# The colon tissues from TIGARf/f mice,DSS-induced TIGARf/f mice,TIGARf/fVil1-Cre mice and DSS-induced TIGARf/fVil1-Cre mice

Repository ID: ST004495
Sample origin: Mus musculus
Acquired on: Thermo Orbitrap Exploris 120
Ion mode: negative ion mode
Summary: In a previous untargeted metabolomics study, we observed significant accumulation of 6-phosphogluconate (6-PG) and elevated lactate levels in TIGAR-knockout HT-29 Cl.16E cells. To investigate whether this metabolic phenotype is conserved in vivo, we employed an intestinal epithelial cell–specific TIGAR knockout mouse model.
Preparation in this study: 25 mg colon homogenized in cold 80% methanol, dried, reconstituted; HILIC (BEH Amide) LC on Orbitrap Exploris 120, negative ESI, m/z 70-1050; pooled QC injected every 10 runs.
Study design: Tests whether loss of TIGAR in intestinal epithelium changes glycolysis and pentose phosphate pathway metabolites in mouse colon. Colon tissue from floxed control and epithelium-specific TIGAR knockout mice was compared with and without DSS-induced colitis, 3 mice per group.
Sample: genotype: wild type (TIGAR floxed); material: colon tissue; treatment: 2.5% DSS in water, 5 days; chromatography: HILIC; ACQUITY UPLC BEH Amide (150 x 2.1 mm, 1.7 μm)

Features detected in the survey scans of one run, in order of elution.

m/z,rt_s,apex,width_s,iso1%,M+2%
85.0043,606,4.9e5,2,-,-
305.0231,606,1.8e5,178,-,-
93.0207,606,1.7e5,3,-,-
134.8947,606,1.5e5,32,-,-
94.9806,607,1.7e5,7,-,-
120.0319,607,2.8e5,2,-,-
101.0244,607,1.2e5,7,-,-
143.9915,609,4.6e5,11,-,-
93.0207,609,1.8e5,4,-,-
120.0316,609,3.0e5,10,-,-
89.0244,610,2.7e5,1,-,-
116.9725,611,1.3e5,12,-,-
89.0244,611,2.8e5,22,-,-
85.0043,612,5.6e5,7,-,-
96.9698,612,3.0e5,2,-,-
78.9590,612,2.6e5,2,-,-
94.9806,613,1.7e5,6,-,-
73.0295,613,1.3e5,18,-,-
116.9286,613,3.4e5,8,-,-
78.9590,613,2.7e5,3,-,-
96.9699,614,3.0e5,2,-,-
85.0043,614,5.5e5,6,-,-
112.9857,614,2.9e5,3,-,-
93.0207,614,1.7e5,5,-,-
78.9590,616,2.6e5,2,-,-
116.9725,616,1.2e5,3,-,-
112.9856,616,3.0e5,4,-,-
96.9696,617,3.2e5,3,-,-
78.9590,618,2.8e5,22,-,-
93.0207,619,1.6e5,3,-,-
93.0207,620,1.7e5,3,-,-
120.0319,620,2.9e5,2,-,-
101.0244,621,1.3e5,18,-,-
112.9857,622,2.9e5,2,4,-
85.0043,622,5.0e5,3,-,-
143.9915,622,4.7e5,41,-,-
94.9806,623,1.8e5,18,-,-
96.9696,624,3.2e5,2,-,-
85.0043,625,4.6e5,3,-,-
112.9856,625,3.0e5,14,-,-
120.0316,628,3.1e5,10,-,-
93.0206,628,1.7e5,2,-,-
96.9698,629,3.3e5,1,-,-
85.0043,632,4.2e5,3,-,-
96.9698,632,3.1e5,2,-,-
93.0207,632,1.7e5,2,-,-
96.9696,633,3.5e5,2,-,-
96.9696,635,3.5e5,2,-,-
89.0244,636,2.8e5,10,-,-
96.9696,636,3.4e5,1,-,-
119.0170,637,3.2e5,25,-,-
134.8947,637,1.4e5,6,-,-
93.0207,637,1.8e5,6,-,-
112.9856,639,2.9e5,6,-,-
78.9590,640,2.5e5,3,-,-
120.0316,640,2.9e5,9,-,-
85.0043,641,4.8e5,7,-,-
78.9590,643,2.6e5,3,-,-
112.9856,643,3.0e5,3,-,-
89.0244,643,2.8e5,6,-,-
134.8947,643,1.4e5,5,-,-
96.9696,644,3.5e5,5,-,-
94.9806,645,2.0e5,10,-,-
112.9856,645,3.0e5,3,-,-
78.9590,645,2.6e5,4,-,-
116.9286,646,3.4e5,33,-,-
85.0043,647,4.7e5,14,-,-
112.9856,647,3.0e5,4,-,-
78.9590,649,2.5e5,1,-,-
119.0170,650,3.3e5,11,-,-
93.0206,650,1.5e5,1,-,-
96.9696,651,3.6e5,4,-,-
93.0206,651,1.5e5,1,-,-
78.9590,651,2.6e5,4,-,-
94.9806,652,1.7e5,1,-,-
134.8946,652,1.3e5,4,-,-
93.0207,653,1.7e5,7,-,-
94.9806,653,1.9e5,2,-,-
116.9286,653,3.4e5,2,-,-
134.8946,653,1.4e5,2,-,-
96.9696,654,3.6e5,2,-,-
78.9590,656,2.6e5,3,-,-
101.0244,656,1.4e5,25,-,-
134.8947,656,1.3e5,5,-,-
119.0170,657,3.3e5,16,-,-
78.9590,657,2.7e5,3,-,-
85.0043,657,4.4e5,1,3,-
94.9806,658,1.9e5,3,-,-
143.9915,658,4.3e5,21,-,-
112.9856,658,3.2e5,12,-,-
85.0043,660,5.1e5,8,-,-
78.9590,663,2.9e5,6,-,-
112.9856,664,3.4e5,6,-,-
134.8947,664,1.4e5,20,-,-
94.9806,664,1.9e5,6,-,-
93.0207,664,1.6e5,2,-,-
78.9590,665,2.7e5,3,-,-
93.0206,666,1.6e5,1,-,-
112.9856,667,3.4e5,9,-,-
93.0207,668,1.8e5,3,-,-
96.9696,669,3.9e5,3,-,-
116.9286,669,3.5e5,22,-,-
78.9590,669,2.7e5,3,-,-
78.9590,670,2.5e5,3,-,-
94.9806,671,1.9e5,1,-,-
93.0206,671,1.5e5,2,-,-
93.0207,672,1.7e5,1,-,-
78.9590,673,2.7e5,2,-,-
96.9696,674,3.8e5,3,-,-
93.0207,674,1.6e5,1,-,-
119.0170,674,3.1e5,8,-,-
78.9590,675,2.7e5,6,-,-
93.0207,675,1.7e5,3,-,-
89.0244,676,3.1e5,46,-,-
116.9286,677,3.4e5,2,-,-
85.0043,678,4.3e5,2,-,-
96.9696,678,3.7e5,10,-,-
112.9858,679,3.2e5,2,-,-
93.0207,680,1.6e5,3,-,-
85.0043,680,4.2e5,3,-,-
143.9915,680,4.2e5,9,-,-
119.0170,682,3.3e5,6,-,-
73.0295,682,1.3e5,24,-,-
85.0043,684,4.0e5,7,-,-
93.0207,684,1.6e5,5,-,-
116.9286,685,4.3e5,8,-,-
166.9837,685,3.5e5,98,-,-
313.9310,685,1.7e5,127,-,-
83.0251,687,1.6e5,12,-,-
272.8832,687,1.3e5,35,-,-
78.9590,688,1.4e5,3,-,-
116.9725,690,1.3e5,8,-,-
387.0255,690,1.3e5,173,-,-
112.9856,690,4.0e5,12,4,-
119.0170,690,4.0e5,10,-,-
93.0206,691,1.6e5,2,-,-
73.0295,691,1.3e5,7,-,-
85.0043,692,3.7e5,3,-,-
93.0206,692,1.7e5,4,-,-
417.3217,694,1.6e5,3,28,-
116.9725,694,1.6e5,4,-,-
85.0043,695,3.8e5,5,3,-
112.9856,696,3.8e5,18,-,-
93.0207,697,1.6e5,3,-,-
83.0251,697,1.4e5,5,-,-
223.0200,698,1.4e5,182,-,-
410.9869,698,1.4e5,33,-,-
143.9915,698,4.7e5,25,3,-
119.9470,699,1.6e5,5,-,-
93.0206,702,1.6e5,1,-,-
101.0608,702,1.4e5,11,-,-
116.9725,702,1.4e5,1,-,-
73.0295,702,1.4e5,6,-,-
83.0251,702,1.3e5,5,-,-
93.0207,704,1.6e5,2,-,-
119.9470,704,1.6e5,5,-,-
116.9725,704,1.5e5,5,-,-
73.0295,705,1.5e5,3,-,-
89.0244,706,1.5e5,6,-,-
93.0207,706,1.6e5,4,-,-
101.0608,708,1.5e5,7,-,-
73.0295,708,1.5e5,3,-,-
93.0207,709,1.8e5,3,-,-
328.9843,709,1.5e5,34,-,-
119.9470,709,1.9e5,6,-,-
246.9812,712,1.8e5,32,-,-
85.0043,712,4.2e5,21,-,-
119.0170,712,4.2e5,12,-,-
93.0207,713,1.7e5,3,-,-
101.0608,713,1.7e5,4,-,-
613.4625,714,4.3e5,4,47,10
73.0295,714,1.6e5,5,-,-
112.9856,714,3.4e5,20,-,-
101.0608,715,1.7e5,2,-,-
119.0170,715,4.3e5,4,-,-
93.0207,716,1.7e5,3,-,-
101.0608,717,1.7e5,2,-,-
119.9470,717,2.3e5,6,-,-
93.0206,718,1.6e5,1,-,-
119.0170,719,4.5e5,3,-,-
94.9806,719,3.9e5,42,-,-
73.0295,719,1.5e5,4,-,-
101.0608,720,1.9e5,3,-,-
93.0207,720,1.6e5,2,-,-
94.9806,723,4.2e5,3,-,-
93.0206,723,1.8e5,3,-,-
655.5518,724,1.7e5,4,48,12
119.9470,725,2.4e5,8,-,-
73.0295,725,1.7e5,3,-,-
101.0608,725,1.9e5,4,-,-
93.0207,725,1.7e5,4,-,-
73.0295,726,1.7e5,1,-,-
101.0608,727,2.2e5,2,-,-
73.0295,728,1.8e5,1,-,-
119.0170,729,5.1e5,9,-,-
85.0043,730,6.8e5,6,2,-
101.0608,730,2.2e5,4,-,-
94.9806,731,5.4e5,9,-,-
119.0170,731,4.9e5,3,-,-
119.9470,732,2.7e5,5,-,-
243.8993,732,1.6e5,30,-,-
112.9856,732,3.4e5,4,-,-
101.0608,732,2.4e5,2,-,-
93.0207,733,1.9e5,8,-,-
242.9853,734,2.1e5,85,-,-
94.9806,735,5.6e5,7,-,-
119.9470,735,2.7e5,3,-,-
101.0608,735,2.5e5,5,-,-
73.0295,735,2.2e5,6,-,-
119.9470,737,2.8e5,3,-,-
168.9894,740,8.8e5,95,-,-
73.0295,741,2.7e5,5,-,-
101.0608,741,2.7e5,3,-,-
135.0200,742,1.9e5,47,-,-
134.8947,742,1.3e5,33,-,-
120.0316,742,3.3e5,48,-,-
212.0751,744,2.9e5,56,-,-
73.0295,744,3.2e5,3,-,-
161.9136,744,1.6e5,20,-,-
93.0207,745,2.0e5,7,-,-
119.9470,745,3.0e5,10,-,-
374.8793,745,1.8e5,25,-,-
76.9700,746,4.3e5,5,-,-
160.9355,746,1.3e5,17,-,-
119.0170,747,1.1e6,5,-,-
672.8052,747,1.8e5,15,-,-
316.9208,748,2.9e5,23,-,-
231.9435,749,8.2e5,27,-,-
76.9700,749,6.7e5,4,-,-
119.9470,750,2.7e5,3,-,-
502.8500,750,3.2e5,17,-,-
278.9432,750,2.0e5,42,-,-
156.9441,750,1.5e5,22,-,-
356.9200,750,1.5e5,33,-,-
571.8538,750,2.8e5,17,-,-
417.8722,750,2.6e5,19,-,-
155.9470,750,2.0e5,32,-,-
173.9575,750,1.9e5,43,-,-
401.8982,750,5.4e5,22,-,-
234.9215,750,4.5e5,40,-,-
182.9641,750,2.2e5,32,-,-
280.9973,750,1.5e5,21,-,-
518.8248,750,1.3e5,15,-,-
95.9802,750,1.2e5,30,-,-
93.0207,751,2.2e5,111,-,-
93.0094,751,1.8e5,86,-,-
197.9934,751,1.4e5,24,-,-
294.8880,752,2.1e5,34,-,-
434.8609,752,1.7e5,42,-,-
656.8317,752,1.3e5,14,-,-
196.9943,752,1.2e6,45,-,-
254.9066,752,5.5e5,49,-,-
338.9635,752,5.2e5,50,19,-
299.0081,752,4.1e5,31,-,-
274.9716,752,2.0e5,26,-,-
174.9544,752,1.6e5,46,-,-
233.9242,753,5.9e5,45,-,-
334.9385,753,5.3e5,34,22,-
257.9602,753,3.8e5,41,-,-
486.8759,753,3.8e5,17,-,-
178.9837,753,3.5e5,38,-,-
587.8278,753,2.6e5,16,-,-
314.8734,753,2.4e5,48,-,-
398.9306,753,2.3e5,47,-,-
392.8503,753,1.9e5,26,-,-
221.0307,753,4.2e5,41,-,-
332.8840,753,1.8e5,49,-,-
293.8910,753,3.3e5,33,-,-
310.9020,754,3.0e5,36,22,17
258.9577,755,3.0e5,37,-,-
117.9287,756,3.8e5,10,-,-
362.9999,756,1.3e5,45,-,-
416.8864,756,1.5e5,35,-,-
101.0608,756,3.4e5,15,-,-
73.0295,757,5.4e5,12,-,-
120.0316,757,3.4e5,16,-,-
73.0295,759,6.4e5,3,-,-
337.2056,761,2.3e5,43,-,-
101.0608,761,3.4e5,8,-,-
353.1995,761,2.1e5,48,-,-
436.3622,762,1.3e5,45,-,-
143.1078,763,1.1e6,17,-,-
117.9287,764,4.2e5,7,-,-
236.1054,764,1.9e5,44,-,-
224.0565,764,1.6e5,46,-,-
278.9973,764,1.3e5,47,-,-
155.0018,765,2.2e5,46,-,-
117.9287,767,3.8e5,4,-,-
201.0201,767,1.5e5,47,-,-
101.0608,767,3.7e5,7,-,-
249.1496,769,8.7e5,153,-,-
227.2016,769,4.0e5,46,-,-
277.1445,771,3.9e5,72,-,-
407.3275,771,3.0e5,46,-,-
379.2960,771,2.6e5,45,-,-
250.1530,771,1.6e5,45,-,-
340.2022,771,5.4e5,60,-,-
199.1703,771,3.2e5,45,-,-
399.2173,771,1.8e5,45,-,-
276.0296,771,2.1e5,50,-,-
117.9287,772,3.9e5,4,-,-
284.2676,772,3.3e5,49,-,-
241.2173,772,1.8e5,46,-,-
438.9230,772,1.4e5,56,-,-
78.9189,772,2.6e5,55,-,-
435.3589,773,4.0e5,47,-,-
206.1631,773,2.2e5,61,-,-
157.1234,774,4.9e5,46,-,-
427.2849,775,1.6e5,48,-,-
327.1800,775,1.3e5,45,-,-
183.1390,775,1.3e5,43,-,-
76.9700,775,4.9e5,8,-,-
171.1027,775,2.1e5,43,-,-
478.3648,776,2.7e5,80,32,-
450.3334,776,1.9e5,46,-,-
320.2208,776,1.3e5,39,-,-
117.9287,776,4.3e5,3,-,-
253.1445,777,6.6e5,45,-,-
269.2486,777,1.6e5,43,-,-
117.9287,778,4.0e5,5,-,-
101.0608,778,4.0e5,17,-,-
176.9837,778,1.7e5,48,-,-
381.2307,779,1.8e5,47,-,-
242.1762,779,2.4e5,33,-,-
297.1531,781,3.7e5,57,-,-
166.0622,782,1.5e5,67,-,-
117.9287,782,4.1e5,4,9,-
171.1390,782,1.9e5,45,-,-
115.0765,782,1.8e5,41,-,-
120.0316,783,3.4e5,19,-,-
195.1390,783,1.6e5,46,-,-
256.2363,784,6.8e5,47,-,-
119.0170,786,1.1e6,10,-,-
117.9287,787,4.8e5,1,-,-
255.1238,787,2.0e5,47,-,-
117.9287,789,4.3e5,3,-,-
111.0200,790,1.4e5,83,-,-
155.0325,792,1.7e5,22,-,-
101.0608,792,3.5e5,37,-,-
115.0401,792,1.5e5,2,-,-
186.1136,793,2.4e5,1,-,-
315.9273,793,1.3e5,57,-,-
336.9098,793,8.1e5,42,17,-
314.9278,793,7.6e5,59,-,-
374.8940,793,3.9e5,53,-,-
360.9454,793,3.0e5,73,-,-
396.8761,793,2.7e5,52,26,19
414.8864,793,1.8e5,18,16,-
396.9305,793,1.7e5,12,-,-
456.8427,793,1.5e5,51,42,-
496.8357,793,1.5e5,9,-,-
474.8537,793,1.3e5,7,-,-
254.9610,793,2.3e5,78,-,-
120.0316,794,3.4e5,35,-,-
418.9127,794,2.9e5,20,-,-
358.8910,794,2.6e5,19,17,-
442.9487,794,1.4e5,32,-,-
382.9819,794,1.3e5,46,-,-
117.9287,794,5.5e5,7,-,-
276.9429,794,4.0e5,43,-,-
436.8693,794,1.4e5,8,-,-
440.9487,794,2.6e5,50,-,-
166.9838,795,1.8e5,74,-,-
124.0016,795,4.0e5,15,-,-
358.9455,796,5.0e5,65,-,-
440.8949,796,1.5e5,20,-,-
434.8870,796,1.3e5,30,-,-
374.9184,797,1.6e5,70,-,-
117.9287,800,5.1e5,2,-,-
198.9043,800,3.0e5,12,-,-
124.0016,800,3.4e5,20,-,-
244.8972,801,3.7e5,14,-,-
73.0295,812,4.3e5,12,-,-
117.9287,814,5.5e5,17,-,-
117.9287,818,5.3e5,7,-,-
119.9470,821,3.9e5,17,-,-
120.0316,822,3.3e5,6,-,-
120.0316,830,3.3e5,6,-,-
117.9287,830,5.6e5,16,-,-
116.9725,834,3.3e5,37,-,-
120.0316,837,3.4e5,4,-,-
120.0316,843,3.2e5,5,-,-
120.0316,844,3.2e5,2,-,-
120.0316,849,3.5e5,6,-,-
119.0170,851,5.0e5,25,-,-
120.0316,860,3.8e5,10,-,-
85.0043,862,1.1e6,3,-,-
112.9860,864,4.9e5,2,-,-
120.0316,875,3.4e5,7,-,-
120.0315,876,3.0e5,1,-,-
119.0170,878,4.8e5,7,-,-
119.0170,881,4.4e5,3,-,-
120.0316,883,3.4e5,9,-,-
119.0169,885,4.9e5,1,-,-
119.0170,886,4.4e5,3,-,-
120.0316,890,3.4e5,3,-,-
119.0170,891,4.3e5,3,-,-
119.0170,894,4.6e5,4,-,-
120.0316,895,3.5e5,7,-,-
102.0098,897,1.3e5,29,-,-
119.0170,897,4.5e5,3,-,-
